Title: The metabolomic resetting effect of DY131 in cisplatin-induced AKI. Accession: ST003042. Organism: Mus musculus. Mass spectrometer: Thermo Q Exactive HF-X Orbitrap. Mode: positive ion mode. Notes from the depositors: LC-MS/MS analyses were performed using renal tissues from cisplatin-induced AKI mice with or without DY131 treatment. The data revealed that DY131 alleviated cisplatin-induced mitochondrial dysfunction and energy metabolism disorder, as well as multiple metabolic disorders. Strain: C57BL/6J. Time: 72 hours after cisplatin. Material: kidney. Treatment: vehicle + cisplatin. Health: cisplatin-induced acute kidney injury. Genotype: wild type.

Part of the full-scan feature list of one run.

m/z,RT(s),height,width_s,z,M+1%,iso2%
538.2,646,4.7e3,10,-,-,-
208.2,647,1.6e5,9,-,-,-
289.2,648,1.8e4,7,-,-,-
97.1,650,9.4e4,15,-,-,-
298.2,650,5.8e3,25,-,-,-
199.2,651,3.9e4,18,-,-,-
113.1,651,3.3e4,7,-,-,-
186.1,651,8.1e3,6,-,-,-
233.9,651,5.5e3,13,-,-,-
212.2,652,8.7e4,7,-,-,-
289.2,652,2.0e4,6,-,-,-
145.1,652,6.2e3,13,-,-,-
203.1,652,5.8e3,11,-,-,-
758.2,652,4.0e3,9,-,-,-
194.2,653,9.1e4,4,-,-,-
170.1,653,3.3e4,6,-,-,-
219.1,654,5.7e3,5,-,-,-
104.1,657,2.4e5,50,-,-,-
160.9,657,1.8e4,14,-,-,-
81.0,657,1.2e4,66,-,-,-
161.1,657,1.0e4,22,-,-,-
235.2,657,6.5e3,15,-,-,-
129.1,658,3.0e4,6,-,-,-
298.2,658,5.3e3,27,-,-,-
787.6,658,5.1e3,7,-,-,-
108.0,659,5.1e4,144,-,-,-
251.2,659,8.1e3,25,-,-,-
251.0,660,1.2e4,49,-,-,-
269.1,660,1.1e4,10,-,-,-
292.2,660,8.4e3,13,-,-,-
250.2,660,7.6e3,25,-,-,-
329.2,660,5.9e3,5,-,-,-
612.2,660,5.1e3,8,-,-,-
309.2,660,4.5e3,15,-,-,-
224.2,661,2.0e4,16,-,-,-
217.0,661,1.8e4,54,-,-,-
79.0,661,7.8e3,10,-,-,-
236.1,662,2.9e4,4,-,-,-
247.1,662,2.1e4,19,-,-,-
265.1,662,1.4e4,13,-,-,-
